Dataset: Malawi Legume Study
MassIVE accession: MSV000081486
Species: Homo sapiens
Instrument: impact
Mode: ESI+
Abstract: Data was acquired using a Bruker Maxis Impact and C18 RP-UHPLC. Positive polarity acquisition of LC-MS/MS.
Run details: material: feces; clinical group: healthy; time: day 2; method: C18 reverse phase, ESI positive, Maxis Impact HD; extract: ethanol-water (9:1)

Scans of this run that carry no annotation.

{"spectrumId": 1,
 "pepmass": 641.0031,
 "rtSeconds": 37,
 "masses": [641.0024, 602.0211, 248.0709, 637.9847, 501.8995, 137.9933, 245.9417, 438.9364, 406.6918, 582.0102],
 "heights": [100, 60, 28, 26, 23, 23, 22, 18, 17, 17]}

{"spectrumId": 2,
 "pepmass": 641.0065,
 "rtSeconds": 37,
 "masses": [641.0078, 602.0189, 75.0424, 289.9441, 492.5184, 413.9847, 541.7864, 562.0063, 548.5841, 599.8391],
 "heights": [100, 86, 22, 19, 19, 17, 17, 17, 16, 16]}

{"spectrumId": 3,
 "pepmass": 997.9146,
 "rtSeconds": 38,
 "masses": [204.0866, 186.0734, 138.0551, 622.0218, 168.0630, 367.1494, 380.0378, 644.2298, 602.1053, 485.2028],
 "heights": [100, 33, 32, 24, 18, 13, 12, 11, 11, 10]}

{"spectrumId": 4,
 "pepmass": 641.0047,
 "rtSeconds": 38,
 "masses": [641.0008, 602.0246, 204.0838, 495.9763, 540.0046, 213.0951, 638.1222, 570.2228, 287.9782, 169.1353],
 "heights": [100, 91, 25, 20, 19, 18, 18, 16, 15, 15]}

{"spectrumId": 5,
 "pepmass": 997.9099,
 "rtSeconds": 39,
 "masses": [204.0885, 138.0554, 366.1429, 186.0738, 205.0903, 482.3792, 622.0245, 126.0537, 799.3359, 517.9573],
 "heights": [100, 23, 15, 11, 11, 10, 9, 8, 8, 7]}

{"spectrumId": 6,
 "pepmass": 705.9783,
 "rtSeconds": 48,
 "masses": [644.0131, 645.0140, 705.9785, 602.0245, 204.0846, 401.1154, 413.4856, 267.9529, 603.0228, 274.9250],
 "heights": [100, 38, 30, 21, 15, 12, 12, 11, 11, 9]}

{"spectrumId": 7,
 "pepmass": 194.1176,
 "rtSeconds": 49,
 "masses": [194.1199, 135.0403, 107.0472, 151.0958, 148.0942, 188.0721, 109.0789, 143.9949, 153.0547, 169.9482],
 "heights": [100, 21, 17, 7, 7, 7, 6, 5, 5, 5]}

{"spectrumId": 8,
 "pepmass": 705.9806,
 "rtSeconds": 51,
 "masses": [644.0088, 705.9784, 602.0191, 645.0157, 622.0236, 691.2471, 603.0280, 646.0165, 451.9654, 704.0002],
 "heights": [100, 42, 22, 13, 7, 6, 6, 6, 5, 5]}

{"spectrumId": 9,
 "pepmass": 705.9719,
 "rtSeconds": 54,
 "masses": [644.0118, 602.0153, 645.0074, 132.0068, 581.9976, 643.9553, 629.5453, 622.0195, 567.7584, 697.8564],
 "heights": [100, 25, 22, 12, 11, 11, 11, 10, 9, 9]}

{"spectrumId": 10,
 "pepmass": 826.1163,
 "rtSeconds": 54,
 "masses": [622.0270, 205.0983, 188.0703, 623.0284, 146.0578, 203.0506, 754.7962, 541.0156, 393.9702, 329.9607],
 "heights": [100, 17, 14, 12, 8, 8, 7, 7, 6, 6]}

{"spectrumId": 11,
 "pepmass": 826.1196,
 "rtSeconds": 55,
 "masses": [622.0277, 188.0683, 623.0376, 205.0962, 540.0059, 146.0582, 203.0502, 644.0012, 476.0015, 393.9839],
 "heights": [100, 29, 25, 15, 10, 10, 9, 8, 7, 6]}

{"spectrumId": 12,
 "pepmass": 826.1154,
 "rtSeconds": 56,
 "masses": [622.0287, 205.0966, 188.0712, 623.0345, 644.0131, 477.9911, 624.0352, 539.9947, 621.9208],
 "heights": [100, 49, 32, 19, 7, 6, 6, 5, 4]}

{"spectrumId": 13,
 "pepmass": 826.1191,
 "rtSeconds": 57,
 "masses": [622.0322, 205.0960, 188.0726, 623.0355, 540.0074, 146.0598, 203.0563, 477.9873],
 "heights": [100, 43, 34, 16, 8, 7, 5, 5]}

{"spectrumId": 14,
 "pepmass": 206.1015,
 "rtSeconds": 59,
 "masses": [188.0704, 146.0600, 189.0747, 118.0641, 144.0801, 159.0916, 143.0748],
 "heights": [100, 36, 16, 10, 9, 7, 5]}

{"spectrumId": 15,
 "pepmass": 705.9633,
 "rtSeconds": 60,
 "masses": [644.0102, 645.0113, 602.0266, 643.9428, 603.0361, 391.7110, 702.7696, 155.9578, 380.8176, 470.2244],
 "heights": [100, 26, 12, 10, 8, 8, 8, 7, 7, 7]}

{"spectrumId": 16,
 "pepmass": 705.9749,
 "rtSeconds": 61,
 "masses": [644.0082, 705.9821, 645.0112, 602.0191, 366.1435, 217.0810, 83.0240, 579.4988, 414.0200, 423.7983],
 "heights": [100, 55, 17, 15, 8, 8, 5, 5, 5, 5]}

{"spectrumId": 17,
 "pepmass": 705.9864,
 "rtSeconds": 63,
 "masses": [644.0132, 705.9844, 645.0139, 602.0185, 168.0602, 336.9474, 603.0361, 433.3202, 685.9721, 583.0007],
 "heights": [100, 46, 28, 12, 11, 9, 9, 7, 7, 7]}

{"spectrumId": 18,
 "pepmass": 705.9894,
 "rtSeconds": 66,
 "masses": [644.0082, 705.9819, 602.0201, 204.0877, 645.0140, 126.0550, 685.9847, 392.1609, 698.0000, 301.1371],
 "heights": [100, 44, 14, 12, 10, 9, 9, 8, 7, 6]}

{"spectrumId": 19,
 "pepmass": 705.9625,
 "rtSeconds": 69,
 "masses": [644.0101, 645.0107, 602.0255, 685.9801, 622.0297, 275.0357, 518.0139, 604.6588, 644.0790, 627.9720],
 "heights": [100, 18, 15, 11, 7, 6, 5, 5, 5, 5]}

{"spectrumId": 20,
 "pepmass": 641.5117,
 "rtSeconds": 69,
 "masses": [602.0209, 542.0012, 617.9644, 497.1825, 521.9821, 622.0364, 288.7189, 418.0663, 517.9979, 581.9930],
 "heights": [100, 34, 27, 24, 24, 22, 21, 21, 21, 21]}

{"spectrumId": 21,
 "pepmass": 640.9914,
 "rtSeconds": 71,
 "masses": [602.0193, 582.0116, 183.9525, 581.9515, 622.0240, 271.9255, 397.3043, 547.1599, 455.9778, 477.9698],
 "heights": [100, 27, 26, 23, 21, 21, 20, 20, 20, 20]}

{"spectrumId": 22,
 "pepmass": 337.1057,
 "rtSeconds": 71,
 "masses": [130.0638, 219.0247, 199.1461, 191.0423, 85.0301, 183.9872, 229.0737, 234.9452, 333.0564, 136.0758],
 "heights": [100, 76, 51, 47, 39, 39, 39, 34, 34, 32]}

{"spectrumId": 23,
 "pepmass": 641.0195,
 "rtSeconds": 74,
 "masses": [602.0254, 310.1320, 486.4525, 540.0103, 202.0828, 473.2169, 582.0247, 603.0367, 425.9446, 622.0311],
 "heights": [100, 28, 18, 16, 15, 15, 14, 14, 14, 14]}

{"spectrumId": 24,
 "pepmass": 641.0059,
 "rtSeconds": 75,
 "masses": [641.0048, 602.0244, 549.2524, 453.9954, 603.0178, 355.8458, 167.9391, 518.0106, 522.0103, 280.0195],
 "heights": [100, 25, 8, 6, 6, 6, 5, 5, 5, 5]}

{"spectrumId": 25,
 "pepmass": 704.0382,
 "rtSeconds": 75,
 "masses": [644.0103, 602.0199, 685.9849, 622.0299, 518.9907, 645.0045, 143.0000, 645.9984, 582.0070, 266.9469],
 "heights": [100, 14, 10, 8, 7, 7, 6, 6, 6, 6]}

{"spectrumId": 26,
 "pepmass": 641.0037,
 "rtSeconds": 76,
 "masses": [641.0005, 602.0214, 603.0301, 329.9547, 582.0095, 455.9972, 371.9740, 272.9411, 556.4982, 540.0070],
 "heights": [100, 54, 11, 10, 10, 9, 8, 8, 8, 7]}

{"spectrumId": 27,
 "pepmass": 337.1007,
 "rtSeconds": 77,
 "masses": [337.1051, 335.0970, 294.0472, 295.8808, 242.9571, 182.9985, 222.9006, 237.1532, 310.9309, 329.2213],
 "heights": [100, 9, 7, 7, 6, 6, 6, 6, 6, 5]}

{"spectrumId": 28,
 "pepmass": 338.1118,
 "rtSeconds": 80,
 "masses": [313.1966, 194.1221, 317.6835, 153.1016, 205.0138, 267.1247, 295.8496, 332.2214, 334.9839],
 "heights": [100, 97, 80, 70, 70, 67, 63, 57, 57]}

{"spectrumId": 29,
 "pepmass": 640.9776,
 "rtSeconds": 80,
 "masses": [602.0193, 603.0371, 518.0192, 435.9821, 311.1364, 371.9703, 582.0234, 294.9572, 619.2549, 311.9626],
 "heights": [100, 42, 39, 38, 36, 30, 27, 26, 25, 22]}

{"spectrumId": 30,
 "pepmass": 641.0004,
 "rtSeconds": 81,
 "masses": [602.0272, 640.9915, 562.0142, 601.9801, 247.9285, 351.9587, 540.0146, 562.5851, 326.3910, 622.0284],
 "heights": [100, 100, 25, 23, 23, 21, 19, 15, 14, 13]}

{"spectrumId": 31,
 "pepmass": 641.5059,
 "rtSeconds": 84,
 "masses": [602.0166, 641.5032, 501.9140, 299.0178, 603.0239, 542.0000, 436.7104, 582.0194, 269.9331, 331.9741],
 "heights": [100, 42, 24, 21, 20, 19, 18, 17, 16, 14]}

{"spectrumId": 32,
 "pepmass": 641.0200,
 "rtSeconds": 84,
 "masses": [602.0199, 582.0149, 331.2209, 307.9674, 564.2237, 627.6363, 250.9213, 280.9982, 604.0352, 358.2289],
 "heights": [100, 15, 14, 13, 12, 11, 11, 11, 10, 10]}

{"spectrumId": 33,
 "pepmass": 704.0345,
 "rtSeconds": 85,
 "masses": [644.0059, 602.0220, 644.9990, 645.0343, 569.1028, 640.9988, 516.1772, 582.0209, 701.2296, 219.9508],
 "heights": [100, 31, 13, 12, 11, 11, 10, 10, 9, 9]}

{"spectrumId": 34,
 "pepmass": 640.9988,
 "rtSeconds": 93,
 "masses": [641.0051, 602.0206, 582.0149, 562.0227, 330.9900, 601.9536, 455.9894, 604.0106, 263.0019, 254.9241],
 "heights": [100, 81, 38, 27, 24, 21, 20, 20, 19, 17]}

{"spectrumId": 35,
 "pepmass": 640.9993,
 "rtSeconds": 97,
 "masses": [641.0030, 602.0261, 522.0032, 145.0228, 204.0886, 542.0034, 604.0280, 353.9568, 440.4162, 637.9831],
 "heights": [100, 24, 9, 7, 7, 7, 7, 6, 6, 6]}

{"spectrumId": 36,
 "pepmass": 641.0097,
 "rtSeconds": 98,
 "masses": [602.0217, 603.0131, 268.9225, 581.9956, 322.2187, 439.9770, 486.1952, 204.0895, 127.0485, 415.9771],
 "heights": [100, 25, 21, 16, 16, 16, 15, 15, 14, 14]}

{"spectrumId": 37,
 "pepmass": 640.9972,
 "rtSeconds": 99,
 "masses": [602.0238, 340.0274, 393.9774, 540.0007, 622.0306, 290.9320, 326.1022, 289.9441, 482.0080, 582.0402],
 "heights": [100, 25, 22, 19, 18, 17, 16, 15, 13, 13]}

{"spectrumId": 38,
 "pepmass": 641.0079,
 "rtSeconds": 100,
 "masses": [641.0030, 602.0334, 542.0139, 603.0259, 204.9763, 581.9998, 524.5386, 337.1901, 204.0861, 518.0057],
 "heights": [100, 23, 14, 10, 9, 9, 9, 8, 8, 8]}

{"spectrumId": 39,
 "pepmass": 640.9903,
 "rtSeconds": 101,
 "masses": [602.0219, 518.0004, 562.0148, 245.9395, 95.0399, 598.7773, 622.0369, 425.8476, 597.0379, 603.0186],
 "heights": [100, 17, 16, 15, 15, 13, 13, 12, 12, 12]}

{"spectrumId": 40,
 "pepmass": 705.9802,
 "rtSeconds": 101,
 "masses": [644.0121, 602.0263, 705.9894, 622.0225, 645.0070, 603.0208, 693.2308, 646.0123, 143.8286, 239.1024],
 "heights": [100, 22, 21, 13, 13, 7, 7, 7, 7, 6]}

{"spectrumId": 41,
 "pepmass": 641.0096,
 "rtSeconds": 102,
 "masses": [602.0177, 311.9504, 484.8667, 517.9993, 503.4928, 248.9303, 541.9948, 147.9666, 548.9894, 511.6772],
 "heights": [100, 15, 14, 14, 13, 12, 12, 12, 11, 11]}

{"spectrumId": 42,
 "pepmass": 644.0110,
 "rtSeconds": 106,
 "masses": [644.0112, 641.0043, 602.0203, 641.9979, 385.4528, 641.4933, 478.0009, 307.9955, 579.6922, 227.9255],
 "heights": [100, 22, 11, 7, 3, 3, 2, 2, 2, 2]}

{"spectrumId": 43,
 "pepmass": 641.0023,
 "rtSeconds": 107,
 "masses": [602.0252, 640.9979, 603.0287, 517.9953, 287.9507, 631.1249, 467.2169, 210.9267, 588.2389, 381.0961],
 "heights": [100, 67, 31, 25, 23, 18, 17, 16, 16, 15]}

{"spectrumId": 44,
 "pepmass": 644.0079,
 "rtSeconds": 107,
 "masses": [644.0102, 640.9996, 602.0190, 641.5026, 622.0295, 381.1043, 562.0095, 603.0244, 642.0230, 637.9879],
 "heights": [100, 14, 5, 4, 3, 2, 2, 2, 2, 2]}

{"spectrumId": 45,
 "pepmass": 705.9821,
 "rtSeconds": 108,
 "masses": [644.0115, 705.9815, 645.0308, 562.0137, 602.0198, 622.0246, 317.0596, 395.1324, 644.1123, 462.4102],
 "heights": [100, 74, 20, 18, 17, 10, 10, 10, 9, 9]}

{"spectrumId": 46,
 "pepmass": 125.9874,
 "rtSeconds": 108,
 "masses": [84.9593, 102.9700, 88.0229],
 "heights": [100, 33, 6]}

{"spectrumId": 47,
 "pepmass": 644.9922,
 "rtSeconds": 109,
 "masses": [641.4908, 479.0788, 373.9639, 138.0501, 602.0162, 415.2616, 457.4893, 522.0626, 292.0810, 520.4981],
 "heights": [100, 45, 42, 38, 38, 37, 36, 35, 33, 33]}

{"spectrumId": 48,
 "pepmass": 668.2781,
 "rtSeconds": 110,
 "masses": [622.0302, 623.0342, 188.0661, 302.1142, 228.0597, 393.9622, 312.2286, 274.0874, 302.9477, 284.1120],
 "heights": [100, 20, 18, 10, 10, 10, 9, 9, 9, 8]}

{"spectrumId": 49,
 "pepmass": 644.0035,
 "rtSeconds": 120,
 "masses": [644.0093, 641.0031, 641.5026, 602.0253, 168.0680, 540.0219, 562.0016, 603.0141, 599.2055, 542.0033],
 "heights": [100, 24, 13, 6, 3, 3, 3, 3, 3, 2]}

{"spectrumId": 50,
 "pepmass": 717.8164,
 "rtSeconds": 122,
 "masses": [366.1403, 138.0572, 204.0862, 168.0678, 186.0737, 704.3691, 145.0475, 126.0488, 329.1885, 287.0555],
 "heights": [100, 72, 66, 52, 25, 22, 14, 14, 13, 12]}

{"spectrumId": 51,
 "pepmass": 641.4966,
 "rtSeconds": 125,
 "masses": [602.0182, 582.0358, 638.3194, 581.9971, 641.5051, 491.6755, 562.0148, 518.5488, 616.6103, 391.9825],
 "heights": [100, 26, 23, 20, 19, 17, 17, 15, 15, 15]}

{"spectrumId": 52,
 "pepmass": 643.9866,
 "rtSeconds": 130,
 "masses": [641.0027, 602.0215, 641.5001, 126.0593, 453.9744, 542.0162, 290.9270, 513.3149, 562.0237, 461.7796],
 "heights": [100, 93, 62, 27, 24, 21, 19, 19, 18, 17]}

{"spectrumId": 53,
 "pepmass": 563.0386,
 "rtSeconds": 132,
 "masses": [293.0166, 294.0169, 295.0147, 271.0343, 560.7668, 218.0439, 311.0281, 257.0343, 444.0044, 455.1092],
 "heights": [100, 38, 21, 13, 12, 11, 10, 9, 8, 8]}

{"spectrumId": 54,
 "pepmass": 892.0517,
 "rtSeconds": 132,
 "masses": [622.0290, 271.0306, 156.0133, 623.0267, 540.0035, 272.0298, 621.9464, 273.0250],
 "heights": [100, 58, 26, 16, 10, 8, 6, 5]}

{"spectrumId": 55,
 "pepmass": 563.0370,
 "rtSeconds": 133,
 "masses": [293.0138, 294.0156, 295.0105, 271.0298, 344.9971],
 "heights": [100, 14, 13, 7, 5]}

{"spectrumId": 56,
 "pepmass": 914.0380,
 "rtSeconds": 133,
 "masses": [293.0138, 644.0154, 294.0123, 295.0097, 311.0244, 645.0206, 366.1395, 607.7751],
 "heights": [100, 13, 11, 10, 7, 7, 5, 4]}

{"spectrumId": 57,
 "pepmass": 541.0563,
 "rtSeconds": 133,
 "masses": [271.0338, 156.0111, 157.0151, 345.0015, 108.0451, 245.9380, 272.0352, 158.0447, 453.1222, 111.8719],
 "heights": [100, 62, 23, 14, 12, 12, 10, 9, 9, 9]}

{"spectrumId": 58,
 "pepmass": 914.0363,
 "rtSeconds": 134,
 "masses": [293.0139, 294.0162, 644.0139, 295.0114, 580.4417, 462.8905, 363.0017, 366.1290, 271.0239, 317.9847],
 "heights": [100, 15, 14, 13, 7, 7, 6, 6, 6, 6]}

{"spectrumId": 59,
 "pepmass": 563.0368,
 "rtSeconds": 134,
 "masses": [293.0150, 363.0096, 294.0108, 295.0164, 495.2173, 501.0941, 278.8661, 274.2591, 197.0353, 261.1120],
 "heights": [100, 24, 19, 11, 9, 9, 9, 8, 8, 8]}

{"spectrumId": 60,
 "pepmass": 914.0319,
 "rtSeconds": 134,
 "masses": [293.0128, 126.0553, 645.0338, 384.9106, 911.7237, 363.0129, 605.9993, 734.3528, 803.3755, 631.3480],
 "heights": [100, 15, 14, 12, 10, 10, 10, 10, 10, 9]}

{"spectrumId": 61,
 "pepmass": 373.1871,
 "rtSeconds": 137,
 "masses": [256.1294, 373.1908, 257.1311, 239.1043, 349.0055, 247.9258, 243.0878, 357.9941, 216.0775, 243.0693],
 "heights": [100, 16, 14, 13, 11, 11, 9, 9, 8, 7]}

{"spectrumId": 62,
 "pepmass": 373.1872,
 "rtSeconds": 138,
 "masses": [256.1321, 130.0652, 247.9320, 369.0288, 358.0103, 350.0011, 244.9379, 256.0833, 340.0023, 212.8850],
 "heights": [100, 25, 22, 15, 15, 15, 14, 12, 12, 12]}

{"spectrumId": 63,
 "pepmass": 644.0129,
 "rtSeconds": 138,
 "masses": [644.0111, 641.0028, 602.0266, 641.5013, 642.0036, 518.0092, 582.0078, 622.0358, 603.0298, 562.0093],
 "heights": [100, 33, 20, 13, 7, 4, 4, 4, 4, 3]}

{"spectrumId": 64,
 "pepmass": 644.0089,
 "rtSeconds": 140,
 "masses": [644.0114, 641.0058, 602.0192, 641.5007, 582.0135, 641.9903, 641.2144, 138.0652, 608.5108, 501.9954],
 "heights": [100, 28, 14, 10, 6, 6, 4, 4, 3, 3]}

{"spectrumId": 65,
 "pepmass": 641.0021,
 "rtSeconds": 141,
 "masses": [641.0061, 602.0320, 603.0286, 601.9951, 582.0239, 617.9628, 186.0745, 562.0165, 455.9957, 201.0109],
 "heights": [100, 33, 24, 22, 15, 13, 13, 11, 11, 10]}

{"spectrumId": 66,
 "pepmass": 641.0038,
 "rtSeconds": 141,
 "masses": [602.0229, 641.0069, 601.9583, 373.9552, 393.9724, 270.0004, 287.9483, 617.9613, 103.0373, 215.1651],
 "heights": [100, 91, 31, 25, 24, 19, 18, 18, 17, 17]}

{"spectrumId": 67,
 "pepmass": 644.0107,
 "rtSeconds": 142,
 "masses": [644.0073, 641.0031, 602.0221, 642.0203, 455.9875, 641.4938, 582.0184, 562.0178, 290.0028, 467.0426],
 "heights": [100, 22, 14, 6, 5, 4, 3, 3, 3, 3]}

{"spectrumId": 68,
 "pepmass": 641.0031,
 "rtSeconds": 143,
 "masses": [641.0056, 602.0187, 518.0045, 540.0118, 435.9780, 586.0253, 245.9380, 455.9831, 274.9344, 447.1136],
 "heights": [100, 53, 16, 11, 10, 10, 10, 10, 9, 9]}

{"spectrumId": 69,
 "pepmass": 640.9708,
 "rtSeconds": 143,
 "masses": [602.0217, 582.0133, 637.9033, 539.9889, 415.9370, 418.9786, 575.0034, 622.0307, 118.0737, 333.1464],
 "heights": [100, 32, 25, 24, 24, 21, 20, 19, 18, 18]}

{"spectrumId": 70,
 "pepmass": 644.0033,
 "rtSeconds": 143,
 "masses": [644.0098, 641.0037, 602.0251, 641.5186, 286.9377, 287.9667, 630.0453, 521.9868, 582.0160, 605.2727],
 "heights": [100, 41, 21, 9, 6, 6, 6, 6, 6, 6]}

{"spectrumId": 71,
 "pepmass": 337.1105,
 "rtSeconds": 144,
 "masses": [86.0970, 238.1378, 184.1131, 309.2354, 331.2166, 335.1894, 159.1025, 170.0600, 234.0848, 320.1633],
 "heights": [100, 74, 63, 59, 56, 50, 49, 47, 46, 44]}

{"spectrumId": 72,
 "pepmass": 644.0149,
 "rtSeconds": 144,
 "masses": [644.0112, 641.0044, 602.0202, 582.0186, 459.9837, 513.9475, 539.9889, 634.0872, 310.9997, 479.1442],
 "heights": [100, 34, 15, 11, 7, 7, 7, 7, 6, 6]}

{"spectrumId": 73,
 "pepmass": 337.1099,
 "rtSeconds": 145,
 "masses": [177.0546, 331.2183, 237.0230, 183.9546, 311.1991, 102.0543, 180.0853, 286.1506, 200.1336, 319.1255],
 "heights": [100, 96, 74, 61, 59, 57, 55, 55, 53, 53]}

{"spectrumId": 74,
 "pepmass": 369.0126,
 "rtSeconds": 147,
 "masses": [247.9346, 351.7367, 349.0027, 334.1017, 229.9206, 170.0387, 330.0039, 215.1384, 157.1360, 163.9797],
 "heights": [100, 69, 57, 54, 53, 51, 51, 50, 47, 44]}

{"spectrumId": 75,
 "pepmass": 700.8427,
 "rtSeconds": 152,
 "masses": [644.0162, 366.1374, 138.0561, 204.0882, 444.2520, 622.0249, 602.0206, 126.0541, 670.4147, 144.0682],
 "heights": [100, 44, 42, 27, 22, 18, 16, 16, 14, 12]}

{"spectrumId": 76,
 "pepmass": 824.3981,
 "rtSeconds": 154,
 "masses": [204.0863, 138.0544, 366.1399, 771.4604, 186.0767, 545.3004, 199.1059, 203.0537, 512.2071, 169.0633],
 "heights": [100, 61, 57, 36, 27, 24, 24, 20, 18, 17]}

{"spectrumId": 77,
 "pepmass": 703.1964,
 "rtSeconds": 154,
 "masses": [162.0559, 644.0048, 190.0476, 703.1961, 645.0249, 352.1113, 208.0578, 138.0529, 700.2671, 335.1034],
 "heights": [100, 38, 36, 28, 14, 12, 11, 9, 8, 8]}

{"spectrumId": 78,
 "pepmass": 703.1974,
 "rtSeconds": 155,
 "masses": [644.0056, 162.0551, 190.0522, 703.1984, 316.0843, 645.0151, 622.0236, 641.0057, 643.9362, 204.0862],
 "heights": [100, 72, 35, 30, 23, 22, 19, 12, 12, 11]}

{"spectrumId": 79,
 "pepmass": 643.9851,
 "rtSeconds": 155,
 "masses": [641.0035, 602.0263, 641.5125, 604.0481, 125.9884, 373.9644, 242.1840, 597.9555, 601.9560, 603.0210],
 "heights": [100, 72, 46, 13, 13, 13, 12, 12, 12, 12]}

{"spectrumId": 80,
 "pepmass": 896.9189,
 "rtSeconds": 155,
 "masses": [366.1421, 292.1023, 204.0869, 138.0559, 545.2970, 168.0639, 274.0917, 367.1435, 546.2855, 186.0769],
 "heights": [100, 62, 40, 35, 31, 30, 27, 21, 15, 14]}

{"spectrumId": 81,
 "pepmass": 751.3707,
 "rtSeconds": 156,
 "masses": [366.1406, 204.0866, 138.0545, 545.2961, 168.0673, 186.0768, 367.1406, 546.2958, 751.3725, 205.0925],
 "heights": [100, 72, 52, 29, 29, 22, 16, 15, 13, 12]}

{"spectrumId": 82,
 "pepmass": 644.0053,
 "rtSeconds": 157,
 "masses": [644.0091, 641.0054, 602.0317, 641.5108, 581.9994, 453.1041, 642.0115, 540.0283, 640.9274, 603.0391],
 "heights": [100, 37, 14, 13, 8, 7, 6, 5, 5, 5]}

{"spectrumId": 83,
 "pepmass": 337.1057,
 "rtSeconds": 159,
 "masses": [337.1048, 320.0341, 87.1037, 253.9981, 224.9386, 273.1860, 147.0450, 121.0881, 330.1451, 335.1496],
 "heights": [100, 14, 13, 12, 10, 10, 9, 9, 9, 9]}

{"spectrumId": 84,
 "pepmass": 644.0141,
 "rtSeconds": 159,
 "masses": [644.0079, 641.0063, 602.0234, 641.5040, 642.0192, 204.9724, 511.1278, 517.9927, 289.9465, 337.3091],
 "heights": [100, 64, 39, 22, 9, 9, 7, 7, 6, 6]}

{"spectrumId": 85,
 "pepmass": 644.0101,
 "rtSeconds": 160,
 "masses": [644.0079, 641.0025, 641.4993, 602.0137, 582.0040, 514.2702, 562.0056, 194.0493, 394.0542, 399.0931],
 "heights": [100, 28, 18, 9, 5, 3, 3, 3, 3, 3]}

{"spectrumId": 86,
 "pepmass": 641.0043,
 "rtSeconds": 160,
 "masses": [641.0082, 602.0287, 213.1241, 244.9225, 478.9976, 340.0093, 416.9777, 623.9288, 346.0273, 584.0367],
 "heights": [100, 65, 14, 11, 10, 10, 8, 8, 8, 8]}

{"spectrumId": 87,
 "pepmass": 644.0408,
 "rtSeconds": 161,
 "masses": [641.0071, 602.0187, 641.4980, 561.1315, 246.9271, 518.0085, 266.9973, 393.9807, 582.0239, 339.2226],
 "heights": [100, 42, 22, 8, 8, 8, 8, 7, 7, 7]}

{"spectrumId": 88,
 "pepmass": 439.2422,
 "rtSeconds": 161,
 "masses": [147.0443, 204.1017, 292.2040, 275.1752, 439.2423, 293.2010, 221.1304, 206.1168, 274.1851, 201.0490],
 "heights": [100, 79, 63, 27, 26, 22, 17, 15, 13, 8]}

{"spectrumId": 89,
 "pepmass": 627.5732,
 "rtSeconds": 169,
 "masses": [624.0358, 625.0388, 326.0652, 248.9232, 623.0228, 247.9365, 156.1478, 361.0194, 378.9402, 391.9784],
 "heights": [100, 22, 15, 9, 7, 6, 6, 6, 5, 5]}

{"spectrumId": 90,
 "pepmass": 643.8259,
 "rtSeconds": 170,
 "masses": [641.0054, 602.0189, 138.0551, 641.5132, 366.1462, 298.6937, 582.0101, 126.0550, 601.9702, 639.3204],
 "heights": [100, 56, 48, 28, 25, 20, 19, 17, 15, 14]}

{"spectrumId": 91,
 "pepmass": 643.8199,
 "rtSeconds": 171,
 "masses": [640.9965, 602.0197, 366.1440, 641.5115, 254.9300, 138.0561, 168.0665, 186.0771, 582.0298, 171.1098],
 "heights": [100, 86, 49, 37, 33, 28, 28, 28, 24, 23]}

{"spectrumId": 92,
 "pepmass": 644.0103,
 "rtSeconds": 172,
 "masses": [644.0090, 641.0016, 602.0226, 330.2060, 641.4990, 138.0548, 518.0118, 512.4875, 268.0853, 440.9969],
 "heights": [100, 42, 14, 7, 6, 6, 6, 5, 5, 5]}

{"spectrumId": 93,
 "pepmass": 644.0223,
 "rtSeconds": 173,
 "masses": [641.0090, 602.0355, 517.9990, 603.0335, 642.0093, 490.9475, 493.7667, 561.9807, 393.9693, 465.0972],
 "heights": [100, 61, 52, 45, 34, 31, 28, 26, 24, 24]}

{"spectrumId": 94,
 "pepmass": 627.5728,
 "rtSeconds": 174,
 "masses": [624.0345, 625.0364, 317.0615, 479.1178, 622.0260, 623.9451, 291.9459, 329.9594, 326.0558, 542.0133],
 "heights": [100, 14, 12, 11, 9, 7, 7, 7, 6, 6]}

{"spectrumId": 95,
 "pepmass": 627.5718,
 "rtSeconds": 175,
 "masses": [624.0360, 317.0653, 318.0677, 623.9605, 478.0093, 624.9977, 625.0345, 288.9488, 315.0269, 147.0649],
 "heights": [100, 36, 10, 10, 7, 7, 7, 7, 6, 6]}

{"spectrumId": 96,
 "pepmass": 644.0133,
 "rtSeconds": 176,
 "masses": [644.0121, 641.0024, 602.0206, 341.0734, 622.0328, 582.0216, 642.0059, 636.3303, 603.0251, 317.0152],
 "heights": [100, 38, 12, 8, 6, 5, 5, 5, 4, 4]}

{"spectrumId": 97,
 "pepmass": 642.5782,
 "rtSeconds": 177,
 "masses": [641.0051, 602.0234, 622.0372, 637.9896, 639.9532, 640.1078, 247.0302, 582.0157, 435.9770, 331.0955],
 "heights": [100, 53, 30, 9, 8, 8, 8, 8, 8, 8]}

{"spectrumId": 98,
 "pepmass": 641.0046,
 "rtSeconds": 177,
 "masses": [602.0259, 245.9516, 186.9669, 538.0150, 619.9091, 440.5189, 613.6184, 604.0546, 311.9436, 581.1769],
 "heights": [100, 29, 28, 27, 25, 24, 24, 22, 22, 22]}

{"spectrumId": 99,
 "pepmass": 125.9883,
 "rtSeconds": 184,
 "masses": [84.9598, 102.9701, 103.9720, 98.0598],
 "heights": [100, 7, 7, 6]}

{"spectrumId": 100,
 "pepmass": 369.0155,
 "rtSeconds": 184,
 "masses": [358.0072, 309.9525, 246.9188, 271.9340, 340.2178, 367.2047, 229.9238, 219.2071, 335.1568, 360.0089],
 "heights": [100, 98, 80, 78, 76, 76, 72, 67, 65, 65]}
